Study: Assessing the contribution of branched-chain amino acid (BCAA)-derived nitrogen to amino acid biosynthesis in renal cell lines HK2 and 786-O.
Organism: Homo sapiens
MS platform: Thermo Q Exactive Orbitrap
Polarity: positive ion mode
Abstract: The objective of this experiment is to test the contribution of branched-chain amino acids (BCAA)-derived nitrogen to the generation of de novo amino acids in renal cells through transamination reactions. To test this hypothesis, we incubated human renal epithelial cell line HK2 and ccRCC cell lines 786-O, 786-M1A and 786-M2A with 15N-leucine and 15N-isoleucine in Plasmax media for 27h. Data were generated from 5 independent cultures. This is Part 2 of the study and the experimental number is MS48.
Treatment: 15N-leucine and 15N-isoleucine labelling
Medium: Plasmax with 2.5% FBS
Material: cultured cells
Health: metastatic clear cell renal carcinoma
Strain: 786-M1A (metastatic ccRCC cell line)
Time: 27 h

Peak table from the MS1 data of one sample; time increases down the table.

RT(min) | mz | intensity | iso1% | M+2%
3.45 | 218.147 | 2.2e5 | - | -
3.45 | 86.071 | 2.0e5 | - | -
3.45 | 218.170 | 1.4e5 | - | -
3.45 | 307.142 | 1.2e5 | - | -
3.45 | 123.040 | 1.2e5 | - | -
3.45 | 85.027 | 1.1e5 | - | -
3.45 | 218.124 | 1.0e5 | - | -
3.47 | 442.062 | 2.3e5 | - | -
3.47 | 155.092 | 2.1e5 | - | -
3.47 | 217.014 | 1.8e5 | - | -
3.47 | 219.136 | 1.4e5 | - | -
3.47 | 143.106 | 8.4e4 | - | -
3.47 | 197.153 | 8.2e4 | - | -
3.49 | 114.080 | 3.9e5 | - | -
3.49 | 114.100 | 3.1e5 | - | -
3.49 | 101.107 | 1.4e5 | - | -
3.49 | 167.106 | 1.1e5 | - | -
3.49 | 115.086 | 9.4e4 | - | -
3.52 | 229.154 | 4.0e5 | 12 | -
3.52 | 137.045 | 1.3e5 | - | -
3.52 | 158.117 | 1.2e5 | - | -
3.52 | 137.068 | 1.1e5 | - | -
3.52 | 147.114 | 1.1e5 | - | -
3.52 | 208.063 | 1.0e5 | - | -
3.52 | 212.083 | 1.0e5 | - | -
3.54 | 144.138 | 1.2e5 | - | -
3.54 | 164.066 | 1.2e5 | - | -
3.56 | 325.153 | 3.5e5 | - | -
3.56 | 104.107 | 1.4e5 | - | -
3.56 | 215.023 | 9.8e4 | - | -
3.58 | 143.081 | 1.1e5 | - | -
3.60 | 237.086 | 1.5e5 | - | -
3.60 | 213.093 | 1.2e5 | - | -
3.60 | 263.109 | 1.1e5 | - | -
3.60 | 612.180 | 1.0e5 | - | -
3.60 | 76.039 | 9.9e4 | - | -
3.60 | 302.304 | 9.3e4 | - | -
3.62 | 98.984 | 6.3e5 | - | -
3.62 | 276.179 | 5.5e5 | 12 | -
3.62 | 118.049 | 3.3e5 | - | -
3.62 | 131.048 | 2.7e5 | - | -
3.62 | 196.080 | 1.8e5 | - | -
3.62 | 212.105 | 1.7e5 | - | -
3.62 | 246.132 | 1.1e5 | - | -
3.62 | 212.103 | 1.1e5 | - | -
3.64 | 210.049 | 4.1e5 | - | -
3.64 | 144.080 | 3.4e5 | - | -
3.64 | 149.059 | 3.2e5 | - | -
3.64 | 190.086 | 3.0e5 | - | -
3.64 | 320.293 | 2.6e5 | - | -
3.64 | 107.049 | 2.2e5 | - | -
3.64 | 137.080 | 1.7e5 | - | -
3.64 | 158.092 | 1.4e5 | - | -
3.64 | 494.082 | 1.2e5 | - | -
3.67 | 118.065 | 4.9e5 | - | -
3.67 | 131.049 | 3.8e5 | - | -
3.67 | 404.216 | 1.6e5 | - | -
3.67 | 421.136 | 1.3e5 | - | -
3.67 | 315.157 | 1.3e5 | - | -
3.67 | 439.380 | 1.3e5 | - | -
3.67 | 281.139 | 1.1e5 | - | -
3.67 | 261.159 | 1.0e5 | - | -
3.67 | 210.169 | 9.6e4 | - | -
3.69 | 207.112 | 7.4e5 | - | -
3.69 | 228.097 | 5.4e5 | - | -
3.69 | 250.042 | 2.8e5 | - | -
3.69 | 167.083 | 1.9e5 | - | -
3.69 | 214.098 | 1.6e5 | - | -
3.69 | 492.085 | 1.4e5 | - | -
3.69 | 316.013 | 1.4e5 | - | -
3.69 | 166.028 | 1.0e5 | - | -
3.69 | 322.153 | 9.3e4 | - | -
3.71 | 130.049 | 7.5e5 | - | -
3.71 | 166.079 | 3.5e5 | - | -
3.71 | 195.087 | 3.2e5 | - | -
3.71 | 212.084 | 1.8e5 | - | -
3.71 | 275.102 | 1.7e5 | - | -
3.71 | 253.263 | 1.2e5 | - | -
3.71 | 397.109 | 9.9e4 | - | -
3.71 | 204.112 | 9.3e4 | - | -
3.73 | 227.138 | 3.4e5 | - | -
3.73 | 215.093 | 9.1e4 | - | -
3.75 | 159.062 | 4.7e5 | - | -
3.75 | 120.085 | 9.8e4 | - | -
3.75 | 204.132 | 8.8e4 | - | -
3.75 | 253.128 | 8.7e4 | - | -
3.75 | 100.039 | 8.6e4 | - | -
3.77 | 98.984 | 6.2e5 | - | -
3.77 | 342.201 | 1.1e5 | - | -
3.77 | 220.169 | 1.0e5 | - | -
3.77 | 215.076 | 9.5e4 | - | -
3.79 | 139.097 | 3.8e5 | - | -
3.82 | 201.123 | 1.4e5 | - | -
3.82 | 223.095 | 1.2e5 | - | -
3.82 | 139.050 | 1.1e5 | - | -
3.84 | 112.112 | 6.2e5 | - | -
3.88 | 98.984 | 5.7e5 | - | -
3.88 | 171.076 | 2.1e5 | - | -
3.88 | 198.087 | 2.0e5 | - | -
3.88 | 137.045 | 1.6e5 | - | -
